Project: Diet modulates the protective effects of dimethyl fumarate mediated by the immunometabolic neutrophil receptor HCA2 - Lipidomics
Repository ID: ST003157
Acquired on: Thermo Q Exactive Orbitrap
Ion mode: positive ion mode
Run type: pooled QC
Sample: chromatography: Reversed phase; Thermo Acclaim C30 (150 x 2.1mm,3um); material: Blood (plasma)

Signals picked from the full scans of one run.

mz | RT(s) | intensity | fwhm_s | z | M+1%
1590.142 | 630 | 3.2e6 | 19 | 1 | 110
820.620 | 630 | 3.2e6 | 18 | - | -
757.622 | 630 | 1.2e6 | 13 | - | -
772.527 | 630 | 8.1e5 | 27 | - | -
1540.128 | 630 | 7.7e5 | 22 | - | -
1659.132 | 630 | 5.2e5 | 16 | - | -
1212.372 | 630 | 4.6e5 | 16 | - | -
792.587 | 633 | 4.1e6 | 15 | 1 | 45
627.535 | 633 | 4.0e6 | 15 | 1 | 43
1199.362 | 633 | 3.0e6 | 16 | 2 | 112
843.583 | 633 | 2.1e6 | 12 | 1 | 66
1684.143 | 633 | 1.5e6 | 19 | - | -
1584.118 | 633 | 1.4e6 | 16 | 2 | 160
986.532 | 633 | 8.3e5 | 19 | - | -
1186.356 | 633 | 8.2e5 | 10 | 2 | 135
841.525 | 633 | 6.4e5 | 22 | - | -
798.541 | 636 | 4.2e6 | 20 | 1 | 54
1580.149 | 636 | 3.7e6 | 12 | - | -
1230.845 | 636 | 3.2e6 | 16 | 2 | 74
1566.139 | 636 | 2.9e6 | 16 | 1 | 108
867.542 | 636 | 2.4e6 | 20 | 1 | 41
1959.438 | 636 | 2.0e6 | 9 | 2 | 125
918.541 | 636 | 2.0e6 | 20 | - | -
1149.348 | 636 | 2.0e6 | 13 | 2 | 122
1587.137 | 636 | 1.6e6 | 12 | 1 | 72
1614.148 | 636 | 1.4e6 | 30 | - | -
1609.124 | 636 | 1.3e6 | 13 | - | -
1529.141 | 636 | 1.3e6 | 13 | 2 | 227
1601.648 | 636 | 1.2e6 | 16 | - | -
1265.341 | 636 | 1.2e6 | 12 | - | -
864.567 | 636 | 1.0e6 | 20 | 1 | 58
1634.132 | 636 | 8.3e5 | 16 | - | -
1552.158 | 636 | 7.8e5 | 16 | 1 | 105
2301.718 | 639 | 4.5e6 | 12 | 1 | 192
1151.362 | 639 | 3.4e6 | 12 | 2 | 165
1576.138 | 639 | 3.3e6 | 12 | 2 | 188
783.065 | 639 | 3.3e6 | 16 | 1 | 25
771.573 | 639 | 3.0e6 | 12 | 2 | 91
1610.633 | 639 | 3.0e6 | 12 | 1 | 49
1958.937 | 639 | 1.8e6 | 12 | 1 | 137
2371.708 | 639 | 1.6e6 | 12 | - | -
1947.437 | 639 | 1.3e6 | 16 | - | -
723.495 | 639 | 1.3e6 | 20 | - | -
1571.624 | 639 | 1.2e6 | 12 | - | -
2369.708 | 639 | 1.1e6 | 12 | - | -
1966.923 | 639 | 1.0e6 | 16 | - | -
819.633 | 639 | 9.6e5 | 16 | - | -
1966.431 | 639 | 9.3e5 | 12 | - | -
1573.633 | 639 | 8.7e5 | 12 | - | -
1555.149 | 643 | 3.8e6 | 12 | 2 | 173
1196.350 | 643 | 3.5e6 | 12 | 2 | 162
1934.934 | 643 | 1.8e6 | 12 | 2 | 192
1480.886 | 643 | 1.7e6 | 14 | - | -
1964.922 | 643 | 1.5e6 | 12 | - | -
1264.837 | 643 | 1.5e6 | 16 | - | -
1590.649 | 643 | 1.5e6 | 13 | - | -
1205.347 | 643 | 1.5e6 | 16 | - | -
1191.832 | 643 | 9.9e5 | 12 | 2 | 87
876.569 | 645 | 3.3e6 | 17 | - | -
1209.858 | 645 | 2.3e6 | 16 | 2 | 83
1636.144 | 645 | 2.3e6 | 20 | - | -
1678.118 | 645 | 1.5e6 | 16 | 1 | 115
1638.150 | 645 | 1.3e6 | 19 | 1 | 88
1947.940 | 645 | 9.9e5 | 16 | - | -
919.545 | 645 | 8.6e5 | 20 | - | -
1592.659 | 649 | 3.8e6 | 17 | 1 | 97
783.636 | 649 | 3.6e6 | 13 | 1 | 62
1200.370 | 649 | 3.5e6 | 13 | 2 | 145
1187.365 | 649 | 3.4e6 | 23 | 2 | 176
792.556 | 649 | 2.8e6 | 14 | - | -
1580.659 | 649 | 2.7e6 | 10 | 2 | 135
1567.653 | 649 | 2.3e6 | 10 | 1 | 113
1603.152 | 649 | 1.6e6 | 19 | - | -
2377.739 | 649 | 1.5e6 | 19 | - | -
1635.153 | 649 | 1.4e6 | 16 | - | -
1622.647 | 649 | 1.2e6 | 22 | - | -
1225.376 | 653 | 4.1e6 | 19 | 2 | 111
1630.173 | 653 | 4.1e6 | 13 | 2 | 135
1660.148 | 653 | 4.0e6 | 20 | 1 | 92
2402.758 | 653 | 3.7e6 | 10 | - | -
2010.964 | 653 | 3.5e6 | 10 | 1 | 133
2011.465 | 653 | 3.5e6 | 10 | 2 | 133
757.624 | 653 | 3.0e6 | 13 | 1 | 46
603.535 | 653 | 2.7e6 | 14 | - | -
2070.470 | 653 | 2.6e6 | 13 | - | -
1651.159 | 653 | 1.9e6 | 16 | 2 | 178
1260.372 | 653 | 1.7e6 | 16 | - | -
1260.875 | 653 | 1.1e6 | 16 | - | -
1659.658 | 653 | 8.6e5 | 28 | - | -
1277.348 | 653 | 8.3e5 | 14 | 2 | 104
1255.362 | 653 | 7.6e5 | 16 | - | -
2427.766 | 656 | 4.4e6 | 13 | 1 | 110
2037.480 | 656 | 4.2e6 | 9 | - | -
1619.682 | 656 | 3.9e6 | 13 | - | -
2056.958 | 656 | 3.7e6 | 13 | 1 | 61
2451.767 | 656 | 3.6e6 | 9 | 1 | 225
2081.967 | 656 | 3.6e6 | 13 | - | -
2035.471 | 656 | 3.4e6 | 13 | 2 | 183
2429.262 | 656 | 3.1e6 | 9 | - | -
1676.174 | 656 | 2.7e6 | 28 | 2 | 184
821.589 | 656 | 2.6e6 | 19 | 2 | 109
2057.465 | 656 | 2.2e6 | 13 | 1 | 105
1673.156 | 656 | 2.0e6 | 13 | - | -
1647.658 | 656 | 1.8e6 | 19 | 1 | 69
1673.663 | 656 | 1.4e6 | 16 | - | -
2080.970 | 656 | 1.3e6 | 9 | - | -
1666.169 | 656 | 1.3e6 | 22 | - | -
2045.458 | 656 | 1.3e6 | 19 | - | -
2078.967 | 656 | 1.2e6 | 12 | - | -
2070.963 | 656 | 1.2e6 | 9 | - | -
2078.461 | 656 | 1.2e6 | 16 | 1 | 96
2066.457 | 656 | 1.0e6 | 19 | - | -
2064.949 | 656 | 1.0e6 | 19 | 2 | 125
2068.965 | 656 | 9.0e5 | 15 | - | -
1267.866 | 656 | 8.9e5 | 16 | 2 | 106
832.664 | 656 | 8.4e5 | 12 | - | -
773.506 | 656 | 8.0e5 | 12 | - | -
1695.159 | 656 | 7.6e5 | 19 | - | -
1271.375 | 659 | 3.8e6 | 12 | 2 | 124
833.081 | 659 | 3.4e6 | 16 | - | -
1685.163 | 659 | 2.1e6 | 16 | 1 | 114
1710.662 | 659 | 1.8e6 | 12 | - | -
1305.370 | 659 | 1.8e6 | 12 | 2 | 138
1685.665 | 659 | 1.7e6 | 16 | 2 | 139
1669.194 | 659 | 1.5e6 | 16 | - | -
1664.674 | 659 | 1.4e6 | 15 | 2 | 141
1728.151 | 659 | 1.3e6 | 12 | - | -
1280.369 | 659 | 1.2e6 | 16 | 2 | 117
1671.657 | 659 | 1.1e6 | 34 | 2 | 152
1339.865 | 659 | 9.9e5 | 12 | - | -
914.588 | 659 | 9.2e5 | 16 | - | -
1706.154 | 659 | 7.2e5 | 15 | - | -
1698.663 | 659 | 6.2e5 | 12 | - | -
848.554 | 662 | 4.2e6 | 19 | 1 | 58
917.561 | 662 | 2.6e6 | 12 | - | -
859.604 | 662 | 1.3e6 | 20 | - | -
1682.154 | 662 | 1.3e6 | 19 | - | -
890.542 | 662 | 1.1e6 | 12 | - | -
1778.147 | 662 | 1.0e6 | 12 | 1 | 109
796.618 | 665 | 2.3e6 | 26 | 1 | 47
718.537 | 665 | 1.2e6 | 12 | - | -
1259.372 | 665 | 8.9e5 | 19 | 2 | 130
1640.673 | 668 | 3.3e6 | 16 | - | -
2012.980 | 668 | 3.1e6 | 13 | - | -
1675.166 | 668 | 3.1e6 | 16 | - | -
1641.168 | 668 | 2.9e6 | 28 | - | -
1687.166 | 668 | 2.2e6 | 32 | 1 | 82
1697.153 | 668 | 2.1e6 | 18 | 1 | 70
1247.876 | 668 | 2.0e6 | 22 | 2 | 89
1609.191 | 668 | 1.6e6 | 18 | - | -
2046.465 | 668 | 1.3e6 | 32 | - | -
1679.149 | 668 | 1.1e6 | 31 | - | -
1658.160 | 668 | 1.0e6 | 22 | - | -
2404.768 | 671 | 3.1e6 | 19 | 1 | 102
1998.975 | 671 | 2.7e6 | 22 | 2 | 241
2426.758 | 671 | 2.6e6 | 19 | - | -
815.630 | 671 | 2.4e6 | 13 | - | -
2033.460 | 671 | 2.1e6 | 22 | - | -
1974.464 | 671 | 2.0e6 | 13 | 1 | 88
1581.168 | 671 | 1.8e6 | 16 | 1 | 103
1582.669 | 671 | 1.7e6 | 13 | - | -
2034.970 | 671 | 1.6e6 | 32 | - | -
786.418 | 671 | 1.6e6 | 22 | - | -
810.092 | 671 | 1.5e6 | 40 | - | -
1635.664 | 671 | 1.1e6 | 19 | - | -
2027.968 | 671 | 8.3e5 | 19 | - | -
1604.188 | 671 | 7.2e5 | 28 | - | -
2456.743 | 671 | 6.4e5 | 13 | - | -
2383.769 | 675 | 4.4e6 | 16 | - | -
1975.976 | 675 | 4.4e6 | 13 | 2 | 200
2020.965 | 675 | 4.1e6 | 16 | 2 | 228
2414.259 | 675 | 3.3e6 | 13 | 1 | 139
797.592 | 675 | 3.3e6 | 22 | 2 | 117
787.484 | 675 | 2.2e6 | 16 | - | -
1974.967 | 675 | 2.0e6 | 13 | - | -
2016.454 | 675 | 1.9e6 | 9 | 1 | 82
2368.777 | 675 | 1.9e6 | 13 | 2 | 202
1572.408 | 675 | 1.8e6 | 13 | 1 | 106
1625.160 | 675 | 1.8e6 | 12 | 1 | 50
2447.749 | 675 | 1.4e6 | 16 | 1 | 198
749.505 | 675 | 1.4e6 | 18 | - | -
1610.145 | 675 | 1.1e6 | 19 | 1 | 90
393.294 | 675 | 8.5e5 | 12 | - | -
1658.650 | 675 | 8.1e5 | 22 | - | -
799.094 | 675 | 7.5e5 | 19 | - | -
744.559 | 675 | 7.1e5 | 22 | - | -
1616.161 | 675 | 6.6e5 | 28 | - | -
1628.167 | 678 | 3.8e6 | 25 | 2 | 169
1662.667 | 678 | 2.4e6 | 19 | 1 | 69
2016.946 | 678 | 2.3e6 | 12 | 1 | 56
1623.657 | 678 | 1.7e6 | 16 | 1 | 86
2029.455 | 678 | 1.5e6 | 16 | 2 | 147
1243.872 | 678 | 1.2e6 | 22 | 2 | 126
2055.456 | 678 | 1.2e6 | 19 | 2 | 180
2424.759 | 678 | 1.1e6 | 13 | - | -
1636.169 | 678 | 1.0e6 | 28 | 2 | 204
1530.142 | 678 | 8.8e5 | 18 | - | -
1681.152 | 678 | 8.4e5 | 25 | - | -
1245.375 | 678 | 5.9e5 | 19 | - | -
809.085 | 681 | 4.0e6 | 27 | - | -
818.603 | 681 | 3.8e6 | 27 | 1 | 61
1235.374 | 681 | 3.3e6 | 24 | 2 | 220
1269.364 | 681 | 1.9e6 | 24 | 2 | 162
1730.146 | 681 | 1.2e6 | 40 | 1 | 135
1231.362 | 681 | 1.1e6 | 22 | - | -
1586.664 | 681 | 1.0e6 | 15 | - | -
1303.361 | 681 | 1.0e6 | 15 | 2 | 141
1241.348 | 681 | 9.2e5 | 25 | - | -
1580.155 | 681 | 7.9e5 | 9 | - | -
1230.356 | 681 | 7.5e5 | 12 | - | -
1696.151 | 681 | 5.6e5 | 28 | - | -
824.557 | 684 | 3.9e6 | 27 | 1 | 51
1576.120 | 684 | 2.3e6 | 12 | 1 | 131
799.605 | 684 | 1.7e6 | 26 | - | -
790.532 | 684 | 1.2e6 | 12 | 1 | 65
845.650 | 684 | 1.1e6 | 34 | - | -
893.561 | 687 | 3.1e6 | 22 | 1 | 50
605.551 | 687 | 3.0e6 | 12 | 1 | 42
890.588 | 687 | 1.5e6 | 17 | 1 | 34
812.520 | 687 | 9.5e5 | 9 | - | -
820.582 | 687 | 7.7e5 | 15 | - | -
831.639 | 687 | 7.5e5 | 16 | - | -
1337.858 | 687 | 5.7e5 | 12 | - | -
958.570 | 687 | 5.6e5 | 16 | - | -
887.567 | 687 | 4.3e5 | 11 | - | -
1299.350 | 687 | 3.6e5 | 9 | - | -
821.081 | 687 | 2.8e5 | 11 | - | -
944.559 | 689 | 3.4e6 | 22 | 1 | 49
1012.546 | 689 | 1.7e6 | 20 | 1 | 63
866.540 | 689 | 1.6e6 | 19 | 1 | 53
900.572 | 689 | 1.1e6 | 24 | 1 | 54
810.660 | 689 | 1.0e6 | 14 | - | -
961.552 | 689 | 6.3e5 | 14 | 1 | 35
780.552 | 689 | 5.1e5 | 47 | - | -
934.532 | 689 | 4.9e5 | 19 | 1 | 70
1097.526 | 689 | 3.4e5 | 16 | - | -
848.617 | 692 | 3.4e6 | 16 | 1 | 47
1080.533 | 692 | 1.1e6 | 17 | 1 | 55
850.554 | 692 | 6.3e5 | 17 | - | -
1148.525 | 692 | 5.2e5 | 14 | - | -
870.600 | 692 | 4.6e5 | 14 | 1 | 46
856.580 | 692 | 3.5e5 | 18 | - | -
771.643 | 692 | 3.4e5 | 11 | - | -
1070.508 | 692 | 2.6e5 | 11 | - | -
756.556 | 692 | 2.3e5 | 35 | - | -
795.573 | 692 | 2.1e5 | 11 | - | -
611.542 | 692 | 1.9e5 | 14 | 1 | 47
833.555 | 692 | 1.3e5 | 8 | - | -
639.497 | 694 | 2.7e5 | 14 | 1 | 39
1162.539 | 694 | 2.6e5 | 11 | 1 | 58
1517.942 | 694 | 2.5e5 | 8 | - | -
1095.557 | 694 | 1.9e5 | 14 | - | -
1500.920 | 694 | 1.7e5 | 10 | - | -
663.499 | 696 | 2.9e5 | 11 | 1 | 43
718.576 | 697 | 2.5e6 | 20 | 1 | 43
745.624 | 697 | 6.4e5 | 17 | 1 | 63
870.662 | 697 | 4.1e5 | 14 | - | -
767.608 | 697 | 1.7e5 | 13 | - | -
685.435 | 697 | 1.1e5 | 11 | - | -
658.539 | 697 | 9.3e4 | 7 | - | -
748.587 | 699 | 1.9e6 | 20 | 1 | 45
835.668 | 699 | 8.8e5 | 14 | - | -
740.556 | 699 | 4.7e5 | 17 | 1 | 46
665.514 | 699 | 3.6e5 | 11 | - | -
1442.875 | 699 | 3.3e5 | 12 | - | -
1552.131 | 699 | 3.0e5 | 9 | 1 | 119
886.592 | 699 | 3.0e5 | 11 | - | -
660.558 | 699 | 1.5e5 | 7 | - | -
766.538 | 701 | 2.2e6 | 14 | 1 | 45
825.620 | 701 | 1.7e6 | 20 | 1 | 29
788.521 | 701 | 1.3e6 | 10 | 1 | 47
689.514 | 701 | 8.9e5 | 10 | 1 | 48
856.506 | 701 | 7.0e5 | 10 | 1 | 48
924.496 | 701 | 5.8e5 | 10 | 1 | 45
1530.150 | 701 | 5.0e5 | 10 | 1 | 91
1574.110 | 701 | 4.3e5 | 7 | 1 | 93
992.485 | 701 | 2.6e5 | 7 | 1 | 54
857.649 | 701 | 2.3e5 | 11 | - | -
1464.855 | 701 | 2.0e5 | 20 | 1 | 102
873.496 | 701 | 1.7e5 | 7 | - | -
844.619 | 703 | 1.2e6 | 15 | 1 | 42
752.561 | 703 | 8.5e5 | 12 | 1 | 45
684.559 | 703 | 4.1e5 | 12 | - | -
1602.139 | 703 | 3.6e5 | 9 | 1 | 99
1226.387 | 703 | 3.1e5 | 10 | 2 | 90
792.588 | 703 | 2.8e5 | 22 | 1 | 65
631.566 | 703 | 2.0e5 | 25 | - | -
952.600 | 703 | 2.0e5 | 6 | - | -
773.591 | 703 | 1.5e5 | 18 | - | -
758.606 | 703 | 1.5e5 | 13 | - | -
805.558 | 703 | 1.1e5 | 27 | - | -
770.607 | 705 | 1.8e6 | 19 | 1 | 52
1644.192 | 705 | 1.8e6 | 12 | 1 | 108
994.574 | 705 | 1.2e6 | 19 | 1 | 62
1580.160 | 705 | 8.2e5 | 9 | 1 | 63
982.689 | 705 | 7.6e5 | 12 | 1 | 56
884.615 | 705 | 7.5e5 | 15 | 1 | 71
846.636 | 705 | 5.9e5 | 16 | 1 | 45
895.667 | 705 | 4.9e5 | 18 | 1 | 60
1556.165 | 705 | 4.7e5 | 12 | 1 | 86
1712.176 | 705 | 3.0e5 | 10 | - | -
1578.145 | 705 | 2.5e5 | 10 | - | -
1008.589 | 705 | 2.3e5 | 18 | - | -
1261.387 | 705 | 2.1e5 | 12 | - | -
744.591 | 706 | 3.3e6 | 15 | 1 | 45
943.576 | 706 | 1.6e6 | 18 | - | -
1620.191 | 706 | 1.5e6 | 15 | 1 | 92
1694.209 | 706 | 1.5e6 | 12 | 1 | 100
874.572 | 706 | 1.2e6 | 15 | 1 | 62
1598.210 | 706 | 9.2e5 | 15 | 1 | 103
1062.563 | 706 | 6.3e5 | 21 | 1 | 60
1239.397 | 706 | 5.7e5 | 10 | 2 | 139
916.558 | 706 | 5.5e5 | 19 | 1 | 80
1264.404 | 706 | 4.9e5 | 12 | 2 | 184
940.602 | 706 | 4.8e5 | 16 | 1 | 70
834.094 | 706 | 4.3e5 | 16 | - | -
859.101 | 706 | 4.0e5 | 10 | - | -
1251.395 | 706 | 3.6e5 | 12 | 2 | 126
1632.200 | 706 | 3.5e5 | 9 | 1 | 130
1011.565 | 706 | 2.8e5 | 19 | - | -
1321.395 | 706 | 2.7e5 | 8 | - | -
1273.390 | 706 | 2.7e5 | 12 | 2 | 155
1298.903 | 706 | 2.6e5 | 10 | 2 | 97
1198.538 | 706 | 2.6e5 | 16 | - | -
1294.885 | 706 | 2.5e5 | 10 | 2 | 94
984.545 | 706 | 2.1e5 | 18 | - | -
1307.387 | 706 | 2.0e5 | 16 | - | -
1669.195 | 706 | 2.0e5 | 10 | - | -
1079.551 | 706 | 1.9e5 | 21 | - | -
1076.578 | 706 | 1.8e5 | 19 | - | -
964.558 | 706 | 1.5e5 | 22 | - | -
857.585 | 706 | 1.2e5 | 33 | - | -
1670.208 | 710 | 3.8e6 | 12 | 1 | 111
796.584 | 710 | 3.4e6 | 18 | 1 | 49
1646.205 | 710 | 3.4e6 | 16 | 1 | 91
1624.224 | 710 | 2.4e6 | 12 | 1 | 84
850.572 | 710 | 1.6e6 | 17 | 1 | 43
842.602 | 710 | 1.0e6 | 17 | 1 | 46
813.700 | 710 | 1.0e6 | 16 | 1 | 32
847.099 | 710 | 8.5e5 | 12 | 1 | 31
813.557 | 710 | 8.3e5 | 17 | - | -
1714.191 | 710 | 7.8e5 | 10 | 1 | 75
864.571 | 710 | 6.9e5 | 21 | 1 | 68
1106.550 | 710 | 6.4e5 | 29 | 1 | 60
916.602 | 710 | 6.3e5 | 24 | 1 | 61
1738.196 | 710 | 6.0e5 | 12 | 1 | 120
766.573 | 710 | 5.4e5 | 19 | 1 | 41
1130.551 | 710 | 4.8e5 | 21 | 1 | 57
1688.182 | 710 | 3.7e5 | 10 | - | -
1608.197 | 710 | 3.5e5 | 16 | 1 | 159
813.518 | 710 | 3.5e5 | 17 | - | -
824.111 | 710 | 3.4e5 | 12 | - | -
1286.399 | 710 | 3.3e5 | 12 | 2 | 117
1658.225 | 710 | 3.2e5 | 14 | - | -
1282.887 | 710 | 2.9e5 | 14 | - | -
813.745 | 710 | 2.3e5 | 12 | - | -
802.577 | 710 | 2.0e5 | 10 | - | -
1630.203 | 710 | 1.7e5 | 16 | - | -
932.561 | 710 | 1.2e5 | 29 | - | -
919.577 | 713 | 1.7e6 | 24 | 1 | 63
970.574 | 713 | 1.7e6 | 25 | 1 | 55
1038.562 | 713 | 1.1e6 | 23 | 1 | 40
812.680 | 713 | 1.0e6 | 15 | - | -
797.655 | 713 | 9.5e5 | 16 | 1 | 53
798.542 | 713 | 9.3e5 | 12 | 1 | 47
892.558 | 713 | 6.6e5 | 25 | - | -
871.665 | 713 | 6.4e5 | 23 | 1 | 51
835.101 | 713 | 6.0e5 | 17 | 1 | 67
820.522 | 713 | 5.3e5 | 15 | - | -
822.094 | 713 | 2.8e5 | 19 | - | -
984.590 | 713 | 2.8e5 | 28 | - | -
813.722 | 713 | 2.8e5 | 17 | - | -
1052.579 | 713 | 2.7e5 | 26 | - | -
960.544 | 713 | 2.6e5 | 27 | - | -
910.587 | 713 | 2.4e5 | 10 | - | -
888.510 | 713 | 2.3e5 | 10 | - | -
1055.554 | 713 | 2.3e5 | 27 | 1 | 82
1120.568 | 713 | 2.2e5 | 24 | - | -
1096.522 | 713 | 1.8e5 | 26 | - | -
896.570 | 713 | 1.6e5 | 22 | - | -
956.500 | 713 | 1.5e5 | 10 | - | -
987.565 | 715 | 2.8e5 | 29 | 1 | 68
1028.532 | 715 | 2.2e5 | 24 | - | -
819.638 | 715 | 2.0e5 | 13 | - | -
816.588 | 719 | 7.9e5 | 17 | 1 | 52
791.615 | 719 | 6.3e5 | 21 | 1 | 23
613.557 | 719 | 4.5e5 | 14 | 1 | 42
944.558 | 719 | 3.7e5 | 25 | - | -
1242.525 | 719 | 1.6e5 | 27 | 1 | 49
829.605 | 719 | 1.0e5 | 11 | - | -
1016.565 | 719 | 9.7e4 | 17 | - | -
1174.538 | 720 | 3.5e5 | 27 | 1 | 42
1580.197 | 720 | 1.2e5 | 8 | 1 | 102
946.612 | 720 | 1.0e5 | 10 | - | -
1192.530 | 720 | 1.0e5 | 8 | - | -
856.543 | 720 | 9.2e4 | 8 | - | -
742.574 | 722 | 1.8e6 | 18 | 1 | 45
1468.893 | 723 | 1.8e5 | 10 | 1 | 70
1165.514 | 723 | 1.4e5 | 14 | 1 | 50
873.661 | 723 | 1.3e5 | 19 | - | -
